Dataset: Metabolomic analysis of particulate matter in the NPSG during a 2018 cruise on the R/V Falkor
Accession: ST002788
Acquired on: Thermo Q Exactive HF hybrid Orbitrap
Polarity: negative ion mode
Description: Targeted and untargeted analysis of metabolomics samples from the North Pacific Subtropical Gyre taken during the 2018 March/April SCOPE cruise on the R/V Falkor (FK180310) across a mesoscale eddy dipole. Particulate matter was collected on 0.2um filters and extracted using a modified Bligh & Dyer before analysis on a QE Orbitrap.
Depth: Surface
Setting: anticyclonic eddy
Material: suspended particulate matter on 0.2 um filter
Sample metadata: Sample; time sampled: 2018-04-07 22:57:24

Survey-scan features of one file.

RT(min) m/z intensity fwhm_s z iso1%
0.14 111.055 3.2e6 4 - -
0.14 147.067 3.2e6 4 - -
0.14 283.264 3.1e6 9 1 17
0.14 138.066 2.8e6 4 - -
0.14 175.062 2.8e6 7 - -
0.14 652.790 2.5e6 5 - -
0.14 67.029 2.5e6 4 - -
0.14 98.024 2.4e6 4 - -
0.14 186.078 2.4e6 4 - -
0.14 111.019 2.3e6 4 - -
0.14 162.066 2.3e6 6 - -
0.14 108.019 2.2e6 4 - -
0.14 149.046 2.2e6 4 - -
0.14 146.071 2.2e6 5 - -
0.14 99.019 2.1e6 5 - -
0.14 177.077 2.1e6 4 - -
0.14 96.056 1.9e6 6 - -
0.14 113.034 1.8e6 4 - -
0.14 94.029 1.7e6 5 - -
0.14 152.046 1.7e6 4 - -
0.14 96.008 1.7e6 4 - -
0.14 173.046 1.7e6 6 - -
0.14 134.071 1.6e6 5 - -
0.14 121.027 1.6e6 4 - -
0.14 620.784 1.6e6 4 - -
0.14 173.082 1.5e6 4 - -
0.14 673.766 1.4e6 3 - -
0.14 202.073 1.3e6 6 - -
0.14 214.071 1.2e6 17 - -
0.14 161.082 1.2e6 4 - -
0.14 202.952 1.2e6 16 - -
0.14 114.018 1.2e6 6 - -
0.14 135.067 1.1e6 6 - -
0.14 201.078 1.1e6 7 - -
0.14 693.762 1.1e6 3 - -
0.14 75.008 1.1e6 4 - -
0.14 726.748 1.1e6 4 - -
0.14 628.771 9.8e5 4 - -
0.14 640.780 9.8e5 4 - -
0.14 567.801 9.7e5 4 - -
0.14 174.078 9.2e5 6 - -
0.14 205.073 8.5e5 6 - -
0.14 171.960 8.5e5 9 - -
0.14 185.082 8.4e5 5 - -
0.14 587.799 8.1e5 3 - -
0.16 228.932 6.8e7 31 1 3
0.16 188.939 3.3e7 43 1 2
0.16 206.949 5.3e6 15 - -
0.16 350.870 2.0e6 15 - -
0.16 408.855 2.0e6 4 - -
0.16 416.842 2.0e6 9 - -
0.16 310.878 1.9e6 14 - -
0.16 244.906 1.7e6 24 - -
0.16 355.873 1.5e6 4 - -
0.16 456.835 1.5e6 4 - -
0.16 375.869 1.2e6 4 - -
0.16 522.807 1.0e6 4 - -
0.17 122.966 2.3e7 52 - -
0.17 166.957 7.3e6 56 - -
0.17 184.967 3.6e6 33 - -
0.17 272.922 2.3e6 33 - -
0.17 213.078 1.6e6 476 - -
0.17 204.913 1.4e6 33 - -
0.19 60.983 1.2e6 6 - -
0.22 60.992 5.9e8 490 - -
0.28 145.983 1.9e6 53 - -
0.31 60.983 1.1e6 8 - -
0.31 132.056 1.1e6 9 - -
0.39 107.035 1.5e6 9 - -
0.40 60.967 1.0e6 10 - -
0.48 80.011 4.2e6 51 - -
0.48 107.035 1.4e6 9 - -
0.48 132.056 8.4e5 8 - -
0.52 60.983 1.3e6 12 - -
0.70 60.983 1.0e6 8 - -
0.72 83.024 1.9e6 5 - -
0.72 107.035 1.1e6 5 - -
0.72 91.029 8.3e5 5 - -
0.79 60.983 1.1e6 5 - -
0.79 61.001 8.7e5 8 - -
0.87 107.035 2.4e6 5 - -
0.87 132.056 1.4e6 4 - -
0.87 145.050 9.8e5 4 - -
0.87 91.029 9.4e5 4 - -
1.02 60.983 1.2e6 12 - -
1.08 61.017 8.8e5 9 - -
1.08 60.967 8.2e5 11 - -
1.09 61.001 1.2e6 46 - -
1.12 60.983 1.1e6 17 - -
1.38 60.983 1.0e6 6 - -
1.45 61.987 6.2e6 4 - -
1.45 116.927 2.2e6 28 - -
1.53 116.927 1.7e6 10 - -
1.59 61.001 1.1e6 24 - -
1.62 83.024 2.8e6 6 - -
1.62 91.029 1.2e6 7 - -
1.62 132.056 1.1e6 7 - -
1.65 60.983 1.1e6 16 - -
1.66 107.035 1.9e6 7 - -
1.70 157.123 1.4e6 6 1 10
